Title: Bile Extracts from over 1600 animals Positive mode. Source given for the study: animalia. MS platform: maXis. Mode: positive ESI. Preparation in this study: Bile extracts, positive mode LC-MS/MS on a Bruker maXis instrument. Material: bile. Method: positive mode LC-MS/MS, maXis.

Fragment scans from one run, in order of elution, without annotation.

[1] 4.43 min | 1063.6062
strong (>30%): 415.3192 433.3296 463.2507 481.2615 513.2881
medium (5-30%): 385.3098 397.3098 403.3187 416.3238 434.3337 461.2729 464.2567 482.2630 495.2768

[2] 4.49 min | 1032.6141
strong (>30%): 464.2810
medium (5-30%): 399.3260 417.3340 453.3588 465.2858 466.2841 482.2918 483.2975
weak (<5%): 339.2650 400.3307 418.3394 435.3474 475.3545 500.3000

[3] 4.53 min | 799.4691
strong (>30%): 399.3244 417.3347 418.3372
medium (5-30%): 381.3136 400.3278 435.3452 436.3500 453.3564 454.3603 497.2910
weak (<5%): 143.1075 382.3193 401.3317 419.3406

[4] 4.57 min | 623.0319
strong (>30%): 477.9900 540.0058 558.0164 623.0319
medium (5-30%): 289.9427 331.9535 351.9586 393.9688 413.9747 415.9728 455.9874 475.9947 478.9842 541.0124

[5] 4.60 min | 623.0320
strong (>30%): 477.9881 540.0063 558.0167 623.0323
medium (5-30%): 289.9414 331.9542 351.9588 393.9691 413.9774 415.9701 455.9886 457.9827 475.9930 541.0111

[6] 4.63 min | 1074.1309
strong (>30%): 399.3261 417.3346 418.3371 497.2926 533.3124 550.3367 985.6650
medium (5-30%): 453.3580 470.3813 479.2816 498.2943 515.2994 555.2952 986.6747

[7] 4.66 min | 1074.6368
strong (>30%): 399.3250 417.3354 418.3375 497.2930 533.3157 550.3372 985.6705
medium (5-30%): 453.3587 470.3792 479.2833 498.2953 515.3049 555.2997 986.6693

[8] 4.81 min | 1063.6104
strong (>30%): 397.3095 399.3247 415.3206 417.3340 477.2639 479.2791 495.2764 497.2919
medium (5-30%): 379.3002 381.3134 400.3284 418.3389 433.3324 451.3410

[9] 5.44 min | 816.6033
strong (>30%): 282.2772
medium (5-30%): 252.2674 283.2805 300.2870 301.2890
weak (<5%): 184.0722 211.2062 282.2007 284.2839 365.3217 383.3262

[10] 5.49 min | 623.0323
strong (>30%): 477.9883 540.0063 623.0355
medium (5-30%): 331.9579 351.9607 393.9704 395.9654 413.9781 415.9747 416.9564 455.9887 475.9971 541.0045 558.0190

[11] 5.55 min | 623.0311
strong (>30%): 296.2932 477.9877 540.0078 558.0187 623.0297
medium (5-30%): 331.9522 351.9605 393.9724 413.9706 415.9705 455.9892 457.9828 475.9952 541.0099

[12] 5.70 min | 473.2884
strong (>30%): 473.2870
medium (5-30%): 121.0976 131.0458 135.1219 184.0684 201.1776 205.1884 215.1759 321.1112 365.2871 397.3206 453.2644 471.2571
weak (<5%): 219.1050

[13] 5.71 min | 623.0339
strong (>30%): 477.9885 540.0051 558.0161 623.0297
medium (5-30%): 287.9446 331.9552 351.9582 353.9535 393.9719 413.9765 415.9706 455.9858 475.9905 540.9983

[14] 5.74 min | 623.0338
strong (>30%): 199.0206 444.3534 477.9869 540.0069 558.0145 623.0321
medium (5-30%): 217.0311 331.9521 393.9670 443.3465 455.9862 461.3588 475.9934 620.3812

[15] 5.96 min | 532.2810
strong (>30%): 197.0411 210.0490 259.0225
medium (5-30%): 109.0382 153.0281 198.0465 211.0548 229.0297 260.0291
weak (<5%): 180.0115 193.0235 242.0204 261.0204 399.3216

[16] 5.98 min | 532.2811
strong (>30%): 197.0414 210.0485 259.0229
medium (5-30%): 109.0390 211.0515 229.0328 253.1972 260.0111 261.0326 281.2253 365.3201 399.3201 415.3139
weak (<5%): 242.0210

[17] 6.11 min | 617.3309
strong (>30%): 441.2953
medium (5-30%): 442.2993 617.3266
weak (<5%): 443.2978

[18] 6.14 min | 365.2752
strong (>30%): 365.2743
medium (5-30%): 95.0860 108.0073 109.1004 184.0724 195.0076 210.1342 227.1790 230.0973 240.1069 254.1255 353.1577 363.2611 363.3411

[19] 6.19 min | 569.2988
strong (>30%): 184.0739 473.3236 491.3342
medium (5-30%): 104.1106 159.1113 253.1920 385.2642 387.2871 397.3015 398.3112 415.3145 416.3237 474.3225 492.3393

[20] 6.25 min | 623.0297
strong (>30%): 477.9892 540.0040 558.0201 623.0341
medium (5-30%): 184.0728 331.9550 393.9723 413.9813 415.9721 455.9881 457.9790 475.9916 540.9927 541.0137

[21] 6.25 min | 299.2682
strong (>30%): 212.2343 299.2707
medium (5-30%): 121.1072 149.1261 154.1271 213.2427 228.9751 238.2526 241.1917 281.2541
weak (<5%): 145.1074 168.1341 237.1479 239.2530

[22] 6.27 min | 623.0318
strong (>30%): 477.9886 540.0045 558.0135 623.0352
medium (5-30%): 291.9354 331.9546 351.9609 393.9696 413.9724 415.9696 455.9878 475.9895 478.9829 541.0079

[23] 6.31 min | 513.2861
strong (>30%): 184.0036
medium (5-30%): 109.0971 180.0489 184.0714 185.0049 185.9966 338.2762 351.2298 352.2330
weak (<5%): 105.0728 133.1041 189.1613 242.0290 455.3123

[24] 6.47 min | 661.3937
strong (>30%): 485.3578 486.3616
medium (5-30%): 487.3653 661.3909

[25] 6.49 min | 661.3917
strong (>30%): 485.3579 486.3622
medium (5-30%): 661.3893
weak (<5%): 487.3650

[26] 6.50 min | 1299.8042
strong (>30%): 661.3929 662.3947
medium (5-30%): 485.3591 486.3648 661.2544 663.3985
weak (<5%): 445.3613 446.3672 487.3665 621.4014 622.3813 662.2682

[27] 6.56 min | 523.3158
strong (>30%): 184.0734 341.2993
medium (5-30%): 98.9853 104.1042 124.9993 155.0135 173.0237 224.0322 339.2838 341.2653 520.4349 521.2770 521.3080 521.4404

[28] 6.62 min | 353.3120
strong (>30%): 184.0721 264.2649 292.2970
medium (5-30%): 124.9986 185.0734 265.2719 280.2865 292.2629 293.3001
weak (<5%): 163.1469 184.0090 184.0255 266.2631 296.2935

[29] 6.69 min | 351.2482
strong (>30%): 184.0730 264.2699
medium (5-30%): 124.9999 265.2542 265.2766 292.2983
weak (<5%): 104.0947 159.0923 185.0782 190.9685 256.2686 264.0555 264.2157 309.1842

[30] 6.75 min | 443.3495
strong (>30%): 149.0999 165.0891 166.1024 184.0741
medium (5-30%): 161.1285 163.1136 191.1048 205.1057 216.9559 244.0884 270.2800 317.2145 342.0984 441.2626

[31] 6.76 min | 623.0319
strong (>30%): 477.9879 540.0079 558.0117 623.0297
medium (5-30%): 184.0736 291.9378 331.9517 351.9613 393.9707 413.9799 415.9698 455.9868 475.9966 541.0097

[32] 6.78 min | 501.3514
strong (>30%): 499.3362 501.3529
medium (5-30%): 184.0711 264.2604
weak (<5%): 95.0930 97.0594 124.9931 185.0727 204.1010 227.1736 413.2603 441.2950 498.2833 499.1987

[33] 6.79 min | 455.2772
strong (>30%): 455.2767
medium (5-30%): 115.0557 129.0688 144.1072 184.0772 229.0908 241.0922 313.2470 343.1883 352.2520 453.2935

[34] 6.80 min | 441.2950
strong (>30%): 441.2981
medium (5-30%): 109.1059 184.0718
weak (<5%): 96.0355 98.9805 121.0959 135.1135 165.0952 177.1581 203.1802 221.1437 337.2048 343.1677 422.3358

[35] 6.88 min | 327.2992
strong (>30%): 240.2682 241.2733 327.2997
medium (5-30%): 97.0651 152.0684 168.1413 266.2751 283.2816 308.2592 309.2861
weak (<5%): 208.1826 233.0402 268.2914 286.2607

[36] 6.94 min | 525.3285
strong (>30%): 184.0738 341.3000
medium (5-30%): 184.0048 186.0189 285.2718 342.3026 353.2974 354.3005
weak (<5%): 95.0838 173.0263 224.0328 226.0500 265.2639 343.2913

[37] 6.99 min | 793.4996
strong (>30%): 184.0727 337.2678 439.2274 457.2312 793.4998
medium (5-30%): 146.9833 176.9910 195.0017 338.2732 339.2830 458.2300 651.5371 652.5482 791.4745

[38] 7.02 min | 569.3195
strong (>30%): 131.0448 341.3026 465.2301 491.3364 509.2778
medium (5-30%): 342.3104 393.2986 393.3367 394.3387 397.3004 466.2518 473.3200 492.3314 510.2745

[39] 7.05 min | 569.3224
strong (>30%): 131.0442 465.2323 491.3345
medium (5-30%): 184.0759 229.0002 341.2952 393.3303 465.1446 466.2406 473.3207 491.2524 492.3351 509.2591 510.2708

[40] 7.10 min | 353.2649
strong (>30%): 184.0731 264.2716
medium (5-30%): 135.1143 185.0749 265.2691 314.1943 353.2628
weak (<5%): 124.9952 149.0182 157.0710 161.1348 184.0097 256.2508 296.2870

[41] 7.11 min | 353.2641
strong (>30%): 184.0730
medium (5-30%): 124.9955 185.0794 264.2636 265.2669 266.2675 296.2952 331.2036 353.2641
weak (<5%): 96.0850 123.0685 256.2594 285.0083 332.2375

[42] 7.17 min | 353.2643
strong (>30%): 184.0730 264.2664
medium (5-30%): 112.1187 125.0003 144.0942 184.0057 236.2408 256.2003 256.2512 264.2330 265.2655 296.2941 320.2921 333.2516

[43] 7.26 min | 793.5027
strong (>30%): 184.0736 337.2694 457.2296
medium (5-30%): 176.9927 185.0757 195.0016 338.2742 377.2577 437.1904 439.2206 458.2330 459.2348 651.5335 793.5015

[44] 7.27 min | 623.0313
strong (>30%): 477.9908 540.0082 558.0172 623.0331
medium (5-30%): 289.9420 331.9532 351.9627 371.9633 393.9656 413.9762 415.9756 455.9902 475.9938 541.0060

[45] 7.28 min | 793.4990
strong (>30%): 184.0735 337.2731 457.2292 793.4919
medium (5-30%): 146.9854 185.0741 195.0037 338.2766 377.2620 439.2205 458.2315 531.2639 542.4941 651.5432

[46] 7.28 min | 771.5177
strong (>30%): 184.0732 337.2720
medium (5-30%): 204.0858 264.2624 338.2771 588.5297
weak (<5%): 133.1036 146.9790 164.0087 263.2384 339.2803 627.5323 712.5370 735.4976

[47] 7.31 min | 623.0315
strong (>30%): 393.9712 477.9829 540.0045 558.0150 623.0309
medium (5-30%): 289.9410 331.9517 413.9730 415.9759 455.9847 457.9780 475.9895 539.9084 541.0126

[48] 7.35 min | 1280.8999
strong (>30%): 804.5513 805.5525
medium (5-30%): 184.0689 621.4736 745.4731 804.3909 806.5602 808.5850
weak (<5%): 601.5275 602.5159 622.4568 746.4779 804.3633 806.4405

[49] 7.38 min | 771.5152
strong (>30%): 184.0726 337.2704
medium (5-30%): 338.2747 339.2789 588.5226 627.5386
weak (<5%): 109.1016 146.9799 204.0925 263.2338 264.2656 599.4959 628.5380 735.4985

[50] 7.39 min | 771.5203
strong (>30%): 184.0725 337.2729
medium (5-30%): 338.2703 588.5305 627.5309
weak (<5%): 95.0887 109.1016 135.1171 138.0544 245.2254 263.2285 264.2665 339.2827 628.5305

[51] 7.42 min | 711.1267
strong (>30%): 184.0723 711.1285
medium (5-30%): 185.0781 186.0777 534.4926 575.4847
weak (<5%): 98.9827 187.0820 361.0230 375.1677 529.4138 535.3889 655.4271 709.4395

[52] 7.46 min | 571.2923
strong (>30%): 491.3254 492.3449
medium (5-30%): 254.1260 341.3124 465.2441 473.3231 474.3190 489.3069 492.3083 493.2752 493.3191 517.3872 534.3622 569.3065

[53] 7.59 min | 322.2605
strong (>30%): 184.0730
medium (5-30%): 184.0277 236.2379 247.2515 250.2485 251.2489 265.2622
weak (<5%): 98.0969 124.9980 163.1407 186.0645 197.1974 228.2400 264.2751

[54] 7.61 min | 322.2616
strong (>30%): 184.0730 250.2521
medium (5-30%): 125.0026 185.0719 236.2272 251.2498 264.2645 265.2791
weak (<5%): 107.0851 111.0779 184.0233 208.2090 237.2361 252.2702

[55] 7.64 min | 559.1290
strong (>30%): 559.1283
weak (<5%): 223.0641 224.0657 225.0475 226.0477 227.0371 286.0091 287.0046 299.0623 300.0623 301.0551 302.0620 357.0664 358.0711

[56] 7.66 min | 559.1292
strong (>30%): 559.1288
weak (<5%): 223.0604 224.0616 225.0461 226.0431 227.0389 285.0110 287.0043 299.0602 300.0565 301.0573 302.0610 357.0694 358.0647

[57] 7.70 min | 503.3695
strong (>30%): 503.3683
medium (5-30%): 184.0719 485.3588 486.3672
weak (<5%): 140.0756 224.1142 342.3088 347.2876 351.2806 467.3365 468.3428 487.3652 501.2543 501.3917

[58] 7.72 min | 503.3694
strong (>30%): 503.3651
medium (5-30%): 177.0546 184.0786 485.2914 485.3506 486.2988 486.3732 501.3588 501.4484
weak (<5%): 126.0269 158.1000 278.1283 357.2021 443.2616

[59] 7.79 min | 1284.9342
strong (>30%): 804.5522 805.5567
medium (5-30%): 184.0747 745.4723 746.4813 805.4587 806.5516
weak (<5%): 185.0782 621.4881 697.5299 747.4885 804.3055 807.5528 808.5679

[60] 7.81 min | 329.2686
strong (>30%): 184.0723 264.2665
medium (5-30%): 124.9981 185.0779 250.2518 265.2740
weak (<5%): 184.0097 228.2319 242.2367 251.2572

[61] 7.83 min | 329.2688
strong (>30%): 184.0733 264.2680
medium (5-30%): 185.0789 250.2511 265.2718
weak (<5%): 124.9987 228.2288 251.2525

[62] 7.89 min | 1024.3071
strong (>30%): 184.0728 675.5406 697.5240
medium (5-30%): 185.0765 638.4523 676.5482 698.5279
weak (<5%): 639.4489 677.5490 699.5342

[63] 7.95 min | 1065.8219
strong (>30%): 184.0735 675.5430 697.5249
medium (5-30%): 185.0759 638.4481 676.5465 698.5272 699.5320 758.5686 780.5504
weak (<5%): 639.4518 677.5505 753.5959 781.5648

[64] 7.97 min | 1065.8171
strong (>30%): 184.0724 697.5255
medium (5-30%): 638.4503 675.5427 676.5454 698.5295 699.5351 758.5660 780.5476
weak (<5%): 185.0741 639.4444 677.5538 759.5745 781.5381

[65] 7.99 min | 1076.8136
strong (>30%): 697.5247 698.5290
medium (5-30%): 184.0739 638.4495 639.4522 675.5342 699.5261 780.5495 781.5637
weak (<5%): 514.4579 676.5474 698.4146 721.4823 782.5563

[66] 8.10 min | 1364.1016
strong (>30%): 184.0733
medium (5-30%): 185.0755 675.5421 676.5472 677.5569 689.5587 690.5583 1364.1027
weak (<5%): 678.5578

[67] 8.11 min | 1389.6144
strong (>30%): 184.0737 689.5587 690.5639 711.5399
medium (5-30%): 691.5696 697.5246 712.5468 1378.1166 1379.1249 1380.1376
weak (<5%): 713.5496 780.5584 1386.0881 1388.0981

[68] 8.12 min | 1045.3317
strong (>30%): 184.0734 689.5576 711.5403
medium (5-30%): 185.0770 652.4679 690.5604 712.5449 713.5467
weak (<5%): 653.4693 691.5667

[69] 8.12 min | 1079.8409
strong (>30%): 184.0731 689.5579 711.5415
medium (5-30%): 185.0759 652.4666 690.5624 712.5387 713.5409 758.5733 780.5507
weak (<5%): 653.4605 691.5656 759.5682 781.5529

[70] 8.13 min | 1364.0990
strong (>30%): 184.0733
medium (5-30%): 675.5425 676.5500 677.5570 689.5584 690.5644 1364.0985
weak (<5%): 185.0767 678.5543

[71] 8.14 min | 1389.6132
strong (>30%): 184.0726 689.5591 780.5492 781.5532
medium (5-30%): 690.5651 691.5743 711.5392 712.5443 782.5576 1378.1283 1379.1212
weak (<5%): 185.0767 697.5213 1388.0928

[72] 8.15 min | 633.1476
strong (>30%): 633.1486
weak (<5%): 184.0736 225.0432 227.0370 264.2671 285.0110 286.0096 299.0556 301.0624 355.0586 356.0702 357.0638 358.0631 361.0268

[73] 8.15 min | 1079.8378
strong (>30%): 184.0736 689.5585 711.5388
medium (5-30%): 185.0761 652.4681 690.5620 712.5468 758.5755 780.5507
weak (<5%): 653.4711 691.5663 713.5394 759.5700 781.5573

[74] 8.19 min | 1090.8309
strong (>30%): 184.0742 711.5405 712.5452
medium (5-30%): 652.4650 653.4697 689.5524 690.5659 713.5445 780.5517
weak (<5%): 185.0779 711.3231 712.3620 780.4321 781.5507

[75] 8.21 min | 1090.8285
strong (>30%): 184.0733 711.5408 712.5417
medium (5-30%): 652.4667 689.5596 690.5619 713.5477 780.5489 781.5542
weak (<5%): 185.0761 528.4700 653.4158 653.4736 782.5667

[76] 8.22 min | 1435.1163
strong (>30%): 184.0730 711.5429
medium (5-30%): 185.0770 652.4796 675.5469 689.5591 690.5633 712.5428 713.5518 758.5748 759.5674 780.5516
weak (<5%): 677.5447 691.5630

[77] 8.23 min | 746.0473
strong (>30%): 184.0732 652.4676 711.5392
medium (5-30%): 146.9807 528.4728 529.4775 597.4797 601.5170 602.5229 603.5298 653.4700 712.5365 721.4761 722.4792

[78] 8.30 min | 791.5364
strong (>30%): 184.0728
medium (5-30%): 120.9640 164.0080 185.0759 649.5166 650.5131 747.4921
weak (<5%): 146.9818 341.2981 627.5271 651.5345 748.5056 788.6124 791.5407

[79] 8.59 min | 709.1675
strong (>30%): 184.0733 707.1677 709.1671
medium (5-30%): 185.0767 186.0777 528.4743 652.4689
weak (<5%): 146.9809 529.4742

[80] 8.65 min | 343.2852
strong (>30%): 184.0736 264.2653
medium (5-30%): 104.1085 265.2675
weak (<5%): 125.0035 143.0056 185.0457 185.0667 186.0793 256.2325 256.2634 264.1362 278.2734 283.2060

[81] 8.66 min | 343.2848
strong (>30%): 184.0717 264.2680
medium (5-30%): 125.0003 185.0803 265.2779 278.2849
weak (<5%): 96.0827 98.9811 123.1165 264.1435

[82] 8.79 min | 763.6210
strong (>30%): 120.9656 164.0080 184.0727 603.5331 625.5146 723.4934
medium (5-30%): 185.0766 186.0778 395.2761 439.2206 604.5369 626.5187 724.4988 763.6167

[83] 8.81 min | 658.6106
strong (>30%): 658.6090
medium (5-30%): 184.0733
weak (<5%): 215.1511 264.2703 289.1707 593.2798 597.4033 656.4904

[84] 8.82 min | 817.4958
strong (>30%): 184.0727
medium (5-30%): 146.9821 185.0781 461.1600 461.2020 463.2188 817.5053
weak (<5%): 164.0062 464.2187 633.4734 675.5143 757.4723 757.5452 760.4837

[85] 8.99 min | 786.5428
strong (>30%): 184.0731 783.1877
medium (5-30%): 185.0763 727.4677 784.1886
weak (<5%): 146.9805 167.9822 185.9891 439.2180 504.2478 603.4764 728.4681 782.1950 786.5320

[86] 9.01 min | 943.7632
strong (>30%): 943.7582
medium (5-30%): 367.2393 661.5021 940.7350 941.7183
weak (<5%): 339.1137 368.2495 661.4573 662.4787 687.5059 688.5225 806.5510 941.6378 941.7867

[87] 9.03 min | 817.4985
strong (>30%): 184.0717 461.2047 463.2164 817.4990
medium (5-30%): 146.9798 185.0766 198.9722 462.1953 464.2207 631.4819 632.4799 675.5295 757.5242 815.4651

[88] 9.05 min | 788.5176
strong (>30%): 184.0733 788.5172
medium (5-30%): 146.9825 167.9799 185.0770 439.2253 504.2463 727.4639
weak (<5%): 164.0072 185.9921 325.2086 443.2588 603.4733 745.4703

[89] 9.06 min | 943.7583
strong (>30%): 943.7573
medium (5-30%): 367.2408 661.5088 687.5076 941.7140
weak (<5%): 95.0858 368.2462 623.5024 662.5104 688.5206 788.5317 818.4931 886.7225 940.7244

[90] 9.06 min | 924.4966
strong (>30%): 788.5191 789.5219
medium (5-30%): 223.0585 504.2223 788.3578 789.3892 790.5134 919.7452 920.6782 920.7477 921.7057 922.7162
weak (<5%): 167.9815 856.5621

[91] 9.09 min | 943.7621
strong (>30%): 943.7623
medium (5-30%): 367.2468 661.4988 662.5121 687.5121 941.7299 941.7656
weak (<5%): 367.2005 368.2504 421.2257 579.5195 688.5172 939.7327 940.7669
